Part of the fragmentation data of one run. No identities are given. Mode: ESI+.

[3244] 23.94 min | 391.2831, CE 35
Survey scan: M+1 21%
148.9237 = 1000 | 149.8079 = 190 | 166.9284 = 387 | 167.8202 = 606 |
278.8611 = 308 | 280.0375 = 484 | 346.1773 = 166 | 351.1438 = 397 |
363.6931 = 177 | 374.1335 = 226

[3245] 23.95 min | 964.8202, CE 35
314.6271 = 523 | 830.0779 = 1000 | 837.0085 = 971

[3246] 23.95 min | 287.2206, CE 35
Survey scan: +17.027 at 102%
174.9634 = 131 | 183.1123 = 114 | 199.2217 = 240 | 223.1985 = 152 |
245.0335 = 105 | 245.9430 = 275 | 252.9886 = 130 | 259.1825 = 79 |
261.9620 = 71 | 269.2296 = 1000

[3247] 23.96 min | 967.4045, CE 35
923.8388 = 273 | 945.1049 = 818 | 948.8391 = 1000

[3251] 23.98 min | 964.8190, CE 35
492.8848 = 174 | 834.4794 = 401 | 895.2706 = 344 | 928.6970 = 315 |
932.8741 = 708 | 945.2964 = 480 | 946.1547 = 62 | 962.6913 = 1000

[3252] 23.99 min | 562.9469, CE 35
187.0731 = 417 | 413.0732 = 254 | 437.9955 = 273 | 462.3503 = 261 |
497.2480 = 289 | 515.9565 = 417 | 521.9247 = 575 | 534.0814 = 270 |
543.9490 = 231 | 545.1345 = 1000

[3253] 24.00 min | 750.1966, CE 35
607.3035 = 1000 | 617.0362 = 131 | 678.6819 = 553 | 690.1196 = 336 |
718.6003 = 232 | 731.5168 = 281 | 732.5928 = 454

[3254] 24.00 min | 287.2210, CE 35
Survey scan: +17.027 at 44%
136.0301 = 214 | 162.8991 = 236 | 174.8970 = 159 | 177.1253 = 248 |
189.1526 = 227 | 222.9638 = 151 | 226.7966 = 181 | 246.1363 = 477 |
247.0507 = 285 | 269.1402 = 1000

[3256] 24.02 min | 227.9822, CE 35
186.8788 = 1000

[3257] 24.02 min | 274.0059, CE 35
150.1534 = 131 | 163.0196 = 292 | 188.8654 = 209 | 199.2318 = 172 |
228.1528 = 502 | 228.9047 = 166 | 232.8176 = 490 | 255.1074 = 582 |
256.0098 = 1000 | 258.2882 = 199

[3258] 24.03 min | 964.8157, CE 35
399.9704 = 1000 | 409.1591 = 957

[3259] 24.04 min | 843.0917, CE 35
306.4788 = 1000 | 472.1075 = 242 | 825.7516 = 993

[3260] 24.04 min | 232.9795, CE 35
191.8490 = 1000 | 217.9211 = 61

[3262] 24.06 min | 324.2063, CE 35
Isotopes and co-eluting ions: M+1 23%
268.1341 = 1000

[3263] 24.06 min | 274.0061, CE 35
149.0732 = 140 | 203.1907 = 537 | 217.2269 = 376 | 228.8900 = 223 |
231.0244 = 189 | 232.9212 = 603 | 246.1902 = 489 | 255.1724 = 1000 |
256.0823 = 556 | 261.8928 = 255

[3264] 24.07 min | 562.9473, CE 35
527.1760 = 324 | 538.9360 = 682 | 544.7062 = 1000

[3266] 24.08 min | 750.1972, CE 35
260.3137 = 1000

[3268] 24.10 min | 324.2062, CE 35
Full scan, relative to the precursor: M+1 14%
268.1741 = 1000

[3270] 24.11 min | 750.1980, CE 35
411.2965 = 524 | 697.0684 = 535 | 732.7188 = 1000

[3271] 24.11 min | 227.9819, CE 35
186.8410 = 1000

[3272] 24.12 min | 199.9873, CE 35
110.1451 = 54 | 111.9971 = 44 | 158.8662 = 1000

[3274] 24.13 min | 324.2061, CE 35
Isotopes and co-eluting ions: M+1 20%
268.1635 = 1000

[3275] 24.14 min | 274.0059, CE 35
120.9845 = 147 | 122.9759 = 158 | 175.0647 = 146 | 217.0613 = 497 |
218.0583 = 98 | 230.1565 = 303 | 232.9731 = 719 | 255.2032 = 1000 |
256.2515 = 357 | 259.0078 = 126

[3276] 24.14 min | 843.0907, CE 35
816.2764 = 568 | 824.9093 = 1000

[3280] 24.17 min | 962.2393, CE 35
496.3640 = 40 | 631.5671 = 200 | 828.4648 = 170 | 878.5834 = 192 |
944.8533 = 122 | 953.8398 = 1000

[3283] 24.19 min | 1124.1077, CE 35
760.4647 = 257 | 778.3444 = 601 | 989.9585 = 380 | 991.2729 = 1000 |
1071.2063 = 257

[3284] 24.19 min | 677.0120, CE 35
616.9362 = 69 | 622.9420 = 127 | 635.1382 = 176 | 642.4036 = 211 |
651.1953 = 211 | 656.1776 = 1000 | 657.8112 = 162 | 667.1097 = 210 |
673.2504 = 231

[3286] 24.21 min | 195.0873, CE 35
110.0767 = 55 | 137.9416 = 1000 | 153.9968 = 54 | 177.0398 = 95

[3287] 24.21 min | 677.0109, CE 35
213.8876 = 1000 | 372.0769 = 82 | 586.8692 = 71 | 617.3273 = 131 |
630.2819 = 185 | 635.8018 = 170 | 642.0422 = 369 | 653.8212 = 259

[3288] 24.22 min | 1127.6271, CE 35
950.5890 = 1000

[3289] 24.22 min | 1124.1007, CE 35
679.9037 = 1000 | 779.0576 = 208 | 862.4048 = 492 | 1045.4495 = 608

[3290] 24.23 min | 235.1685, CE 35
179.1157 = 1000 | 188.8889 = 262 | 193.9974 = 143 | 207.1019 = 40 |
216.8867 = 201

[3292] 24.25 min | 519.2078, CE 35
281.0912 = 572 | 312.0070 = 188 | 377.1841 = 359 | 428.0860 = 174 |
428.8661 = 262 | 445.0942 = 383 | 478.1244 = 438 | 480.0053 = 1000 |
491.5364 = 261 | 503.6844 = 85

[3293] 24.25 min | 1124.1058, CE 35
354.7770 = 235 | 860.1925 = 1000 | 881.3690 = 434 | 892.3490 = 84 |
893.1985 = 307 | 991.2811 = 350 | 991.9702 = 263 | 1096.1653 = 251

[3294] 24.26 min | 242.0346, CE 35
83.0631 = 317 | 99.9699 = 494 | 108.9765 = 349 | 135.0565 = 239 |
196.1952 = 449 | 197.0015 = 402 | 204.8637 = 826 | 209.9384 = 1000 |
214.2603 = 856 | 224.0703 = 610

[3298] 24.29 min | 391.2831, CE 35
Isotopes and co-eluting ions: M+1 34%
148.9080 = 483 | 150.1224 = 414 | 166.9950 = 379 | 167.9366 = 195 |
279.0330 = 1000 | 279.9642 = 577 | 347.1925 = 122 | 351.3790 = 247 |
375.0950 = 101 | 377.1559 = 123

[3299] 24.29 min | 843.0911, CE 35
807.6988 = 1000 | 819.2819 = 294 | 820.7210 = 580

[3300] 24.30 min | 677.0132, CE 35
414.4948 = 207 | 628.9415 = 534 | 658.6704 = 1000

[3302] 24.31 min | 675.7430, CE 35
536.3958 = 795 | 631.9036 = 1000 | 632.5926 = 473

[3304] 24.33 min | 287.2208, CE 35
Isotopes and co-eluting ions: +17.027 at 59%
148.0870 = 94 | 163.0952 = 250 | 215.0532 = 163 | 225.1597 = 297 |
229.0682 = 163 | 230.8607 = 171 | 246.1033 = 96 | 249.0760 = 180 |
264.0622 = 327 | 269.3011 = 1000

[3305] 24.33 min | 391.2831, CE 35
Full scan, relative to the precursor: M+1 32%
149.0045 = 1000 | 149.9198 = 423 | 166.9169 = 529 | 167.9793 = 201 |
261.0790 = 562 | 280.1926 = 678 | 345.8442 = 195 | 374.3506 = 287 |
375.0231 = 145 | 383.6618 = 164

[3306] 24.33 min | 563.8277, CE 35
388.0504 = 193 | 427.6786 = 286 | 473.2271 = 610 | 539.3072 = 503 |
545.4409 = 1000

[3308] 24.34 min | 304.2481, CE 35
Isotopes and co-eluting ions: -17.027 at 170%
259.0261 = 56 | 262.8427 = 522 | 263.9372 = 128 | 280.8723 = 84 |
286.7249 = 1000

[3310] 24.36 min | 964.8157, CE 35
377.4891 = 290 | 801.0557 = 969 | 918.7281 = 1000

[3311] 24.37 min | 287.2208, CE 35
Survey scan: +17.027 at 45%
149.0955 = 278 | 187.0452 = 333 | 210.8785 = 254 | 222.9703 = 224 |
224.8187 = 167 | 231.1618 = 318 | 246.1001 = 293 | 258.3033 = 233 |
259.1506 = 146 | 269.1306 = 1000

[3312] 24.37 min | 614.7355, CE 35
267.3021 = 88 | 512.7863 = 323 | 550.9772 = 299 | 583.4909 = 606 |
585.2740 = 210 | 586.5215 = 111 | 587.3061 = 423 | 596.2184 = 265 |
597.4214 = 388 | 600.2889 = 1000

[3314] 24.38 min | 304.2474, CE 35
258.9332 = 76 | 262.8276 = 1000 | 263.9026 = 153 | 280.7111 = 185 |
283.9117 = 42 | 285.9348 = 79 | 286.9543 = 227

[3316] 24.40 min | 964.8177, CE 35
928.1243 = 1000

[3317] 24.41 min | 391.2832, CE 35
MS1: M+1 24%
148.9343 = 1000 | 149.9773 = 887 | 167.0647 = 373 | 260.0352 = 305 |
261.9907 = 208 | 278.9550 = 329 | 279.9811 = 947 | 351.9852 = 169 |
369.0438 = 168 | 374.2003 = 522

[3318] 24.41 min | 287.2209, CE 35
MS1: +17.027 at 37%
149.1423 = 414 | 174.9144 = 281 | 183.2370 = 374 | 187.0131 = 186 |
216.8805 = 343 | 222.8153 = 221 | 224.9644 = 505 | 231.1446 = 265 |
269.1802 = 1000 | 269.9019 = 230

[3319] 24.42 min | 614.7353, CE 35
271.0999 = 502 | 461.0740 = 435 | 559.5948 = 988 | 572.9968 = 565 |
577.9818 = 122 | 578.6767 = 252 | 591.0640 = 500 | 596.6954 = 696 |
605.1862 = 1000

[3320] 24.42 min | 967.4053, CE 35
261.8297 = 1000 | 338.5189 = 346 | 949.6033 = 860

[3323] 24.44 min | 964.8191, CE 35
964.6968 = 1000

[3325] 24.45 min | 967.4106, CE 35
779.7959 = 819 | 948.7656 = 1000 | 953.3013 = 252

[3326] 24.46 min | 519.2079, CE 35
281.0483 = 470 | 287.2869 = 167 | 438.9384 = 1000 | 460.3940 = 483 |
473.0698 = 494 | 473.8866 = 246 | 496.4937 = 999 | 500.9269 = 491 |
504.0577 = 562

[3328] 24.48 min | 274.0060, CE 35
164.0628 = 97 | 203.2322 = 52 | 204.2057 = 94 | 217.2165 = 152 |
232.8343 = 633 | 241.9069 = 66 | 245.9308 = 175 | 255.1429 = 1000 |
256.2726 = 801 | 256.9846 = 87

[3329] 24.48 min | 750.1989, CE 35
238.2673 = 1000 | 347.6485 = 90 | 495.9713 = 518 | 661.8818 = 623

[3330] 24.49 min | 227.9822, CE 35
186.8982 = 1000

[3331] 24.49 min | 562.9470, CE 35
321.1504 = 194 | 398.2833 = 425 | 437.9602 = 53 | 480.2361 = 567 |
517.6819 = 77 | 527.1763 = 152 | 535.6816 = 258 | 544.9177 = 1000 |
549.1874 = 176 | 559.7742 = 683

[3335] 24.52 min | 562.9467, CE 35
252.0565 = 354 | 272.7963 = 201 | 288.2645 = 1000 | 447.0914 = 274 |
518.6127 = 700 | 524.3259 = 178 | 534.7413 = 144 | 544.7327 = 534 |
554.5346 = 157

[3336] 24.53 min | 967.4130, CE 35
647.1077 = 641 | 895.3425 = 624 | 904.3063 = 501 | 911.8193 = 648 |
948.5383 = 1000

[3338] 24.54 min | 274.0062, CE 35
148.9538 = 574 | 174.1492 = 121 | 217.0028 = 573 | 227.8884 = 1000 |
233.1378 = 283 | 244.1411 = 182 | 246.9814 = 351 | 255.1166 = 798 |
256.2322 = 712 | 257.1955 = 615

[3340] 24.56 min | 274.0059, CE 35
149.1448 = 758 | 154.0023 = 624 | 190.1411 = 381 | 218.0685 = 1000 |
227.9276 = 758 | 232.7463 = 755 | 245.2928 = 861 | 255.1311 = 656 |
255.9733 = 608 | 258.9258 = 421

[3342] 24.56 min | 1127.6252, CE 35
550.1384 = 144 | 630.7268 = 171 | 644.7646 = 150 | 1011.0566 = 1000 |
1096.8879 = 512 | 1112.2169 = 416

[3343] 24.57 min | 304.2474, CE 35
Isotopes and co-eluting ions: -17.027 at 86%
198.7668 = 99 | 228.2325 = 65 | 258.8884 = 63 | 262.9041 = 766 |
263.7740 = 120 | 280.7212 = 48 | 283.3213 = 74 | 285.8590 = 144 |
286.7611 = 1000

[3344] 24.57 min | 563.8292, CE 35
205.1441 = 596 | 354.2072 = 1000 | 374.1013 = 218 | 507.0936 = 248 |
522.6668 = 677 | 527.7862 = 368 | 538.7673 = 237

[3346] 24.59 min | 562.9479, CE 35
197.9424 = 1000 | 346.8889 = 223 | 466.3581 = 578 | 505.4254 = 983 |
521.9213 = 468 | 545.0827 = 518

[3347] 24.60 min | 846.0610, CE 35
274.7975 = 286 | 828.8192 = 1000 | 831.6235 = 318

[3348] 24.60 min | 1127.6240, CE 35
432.2931 = 169 | 563.1570 = 215 | 651.1180 = 193 | 1066.6625 = 59 |
1109.6263 = 1000

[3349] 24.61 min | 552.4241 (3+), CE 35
371.0048 = 709 | 408.9310 = 778 | 464.9446 = 353 | 505.8250 = 801 |
507.2582 = 394 | 511.1503 = 303 | 533.7885 = 617 | 535.0086 = 1000 |
1078.9716 = 172 | 1392.6705 = 633

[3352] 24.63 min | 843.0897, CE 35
452.0258 = 272 | 763.4482 = 769 | 775.4070 = 1000 | 799.5943 = 175 |
826.6555 = 175

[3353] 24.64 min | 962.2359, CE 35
312.7671 = 396 | 564.6724 = 1000

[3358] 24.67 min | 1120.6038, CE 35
455.6471 = 233 | 878.2458 = 688 | 990.0701 = 1000

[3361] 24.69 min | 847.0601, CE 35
580.3922 = 170 | 751.7772 = 332 | 774.7175 = 393 | 810.8251 = 1000 |
828.8578 = 121

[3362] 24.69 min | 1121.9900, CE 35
678.0317 = 77 | 732.1484 = 65 | 746.4445 = 91 | 777.9374 = 120 |
878.2299 = 250 | 897.3854 = 49 | 970.0613 = 118 | 990.2419 = 1000

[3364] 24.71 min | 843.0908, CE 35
261.7920 = 172 | 660.5016 = 849 | 762.2498 = 89 | 779.0140 = 396 |
792.8220 = 710 | 824.0627 = 1000 | 824.8900 = 105

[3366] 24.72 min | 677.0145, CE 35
640.8557 = 244 | 649.5963 = 1000

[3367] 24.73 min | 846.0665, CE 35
266.7126 = 481 | 279.4498 = 121 | 828.8774 = 1000

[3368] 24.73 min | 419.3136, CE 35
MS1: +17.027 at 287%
238.7995 = 199 | 274.8079 = 225 | 282.8839 = 229 | 303.0188 = 203 |
337.3109 = 610 | 374.4160 = 151 | 378.2060 = 912 | 396.1868 = 1000 |
397.1378 = 373 | 400.8174 = 177

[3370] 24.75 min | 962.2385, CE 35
378.4398 = 394 | 915.7586 = 641 | 944.2185 = 1000

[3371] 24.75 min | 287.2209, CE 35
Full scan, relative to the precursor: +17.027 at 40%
110.8421 = 176 | 156.9257 = 157 | 162.9193 = 138 | 188.9067 = 154 |
223.1354 = 205 | 231.0457 = 151 | 241.7590 = 192 | 246.0528 = 252 |
269.1872 = 1000 | 271.0654 = 189

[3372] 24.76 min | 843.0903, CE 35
545.1254 = 71 | 652.6703 = 352 | 796.4389 = 195 | 820.8787 = 367 |
829.8128 = 654 | 834.2623 = 1000

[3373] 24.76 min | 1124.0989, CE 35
313.6746 = 1000 | 379.9442 = 243 | 780.1680 = 168 | 878.8943 = 183 |
931.1353 = 65 | 992.2261 = 117 | 992.8464 = 97 | 1093.9360 = 994

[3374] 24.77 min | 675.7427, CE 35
442.6528 = 735 | 497.1844 = 893 | 503.5193 = 1000 | 617.2667 = 394

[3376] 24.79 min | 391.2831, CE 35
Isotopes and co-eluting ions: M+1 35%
148.9778 = 1000 | 149.8238 = 235 | 166.8826 = 695 | 190.0722 = 141 |
261.7733 = 220 | 278.9842 = 327 | 279.6942 = 489 | 346.2567 = 116 |
364.2616 = 166 | 374.0401 = 75

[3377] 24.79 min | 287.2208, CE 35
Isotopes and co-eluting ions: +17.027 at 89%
109.0716 = 99 | 183.8266 = 46 | 187.1683 = 126 | 189.1929 = 97 |
196.9481 = 42 | 225.0281 = 42 | 245.1059 = 213 | 246.0463 = 123 |
259.1565 = 223 | 269.1288 = 1000

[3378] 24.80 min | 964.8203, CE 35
752.3375 = 1000 | 892.3424 = 918 | 918.3717 = 803

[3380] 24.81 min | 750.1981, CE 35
633.5843 = 174 | 641.8459 = 314 | 647.5611 = 1000 | 663.5475 = 847 |
677.9505 = 192 | 691.4456 = 395 | 707.6024 = 394 | 722.4728 = 134 |
731.5333 = 411 | 737.8301 = 253

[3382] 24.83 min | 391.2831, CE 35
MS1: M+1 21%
149.0060 = 1000 | 149.9052 = 273 | 166.9282 = 469 | 167.8018 = 368 |
260.7325 = 363 | 261.8133 = 175 | 278.9941 = 721 | 280.0814 = 896 |
351.0229 = 229 | 375.3796 = 118

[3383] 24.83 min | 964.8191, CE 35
269.8832 = 321 | 880.8177 = 782 | 918.0543 = 1000 | 943.8959 = 370

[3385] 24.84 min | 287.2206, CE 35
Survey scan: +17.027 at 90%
155.8987 = 118 | 171.0722 = 125 | 174.8818 = 78 | 224.9233 = 209 |
244.0265 = 155 | 247.8195 = 102 | 251.0991 = 174 | 259.0640 = 70 |
269.0754 = 1000 | 270.1505 = 515

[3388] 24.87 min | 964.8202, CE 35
402.1002 = 1000 | 542.7235 = 633 | 864.6252 = 824

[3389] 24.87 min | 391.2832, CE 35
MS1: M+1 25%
148.8383 = 833 | 149.8244 = 513 | 166.9357 = 116 | 167.8594 = 529 |
271.2216 = 406 | 279.0387 = 390 | 280.0211 = 328 | 347.2697 = 241 |
350.9011 = 1000 | 360.6935 = 111

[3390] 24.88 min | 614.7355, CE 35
326.8707 = 1000 | 345.6911 = 222 | 552.1169 = 583 | 572.0435 = 840

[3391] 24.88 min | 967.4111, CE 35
332.9341 = 48 | 490.4086 = 271 | 608.2120 = 119 | 947.8406 = 1000 |
958.5914 = 304

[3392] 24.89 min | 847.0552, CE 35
292.7014 = 1000 | 310.6768 = 152 | 748.7026 = 250 | 772.6718 = 481 |
787.5511 = 633 | 800.8138 = 809 | 802.7011 = 569 | 818.3848 = 824

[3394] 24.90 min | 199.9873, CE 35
158.9198 = 1000

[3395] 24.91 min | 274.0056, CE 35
133.0184 = 278 | 189.0133 = 349 | 228.1650 = 431 | 231.2835 = 408 |
232.8921 = 849 | 238.2319 = 822 | 243.1254 = 617 | 255.2675 = 900 |
256.0954 = 1000 | 256.8487 = 778

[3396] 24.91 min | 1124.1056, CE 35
873.0137 = 1000 | 904.2992 = 289 | 991.6328 = 697

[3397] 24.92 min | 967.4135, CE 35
377.8317 = 147 | 517.7626 = 367 | 916.0430 = 1000 | 939.8281 = 661 |
944.3963 = 901

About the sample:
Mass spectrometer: LTQ-FT (Thermo Fisher Scientific)
This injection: a blank or control run
Study: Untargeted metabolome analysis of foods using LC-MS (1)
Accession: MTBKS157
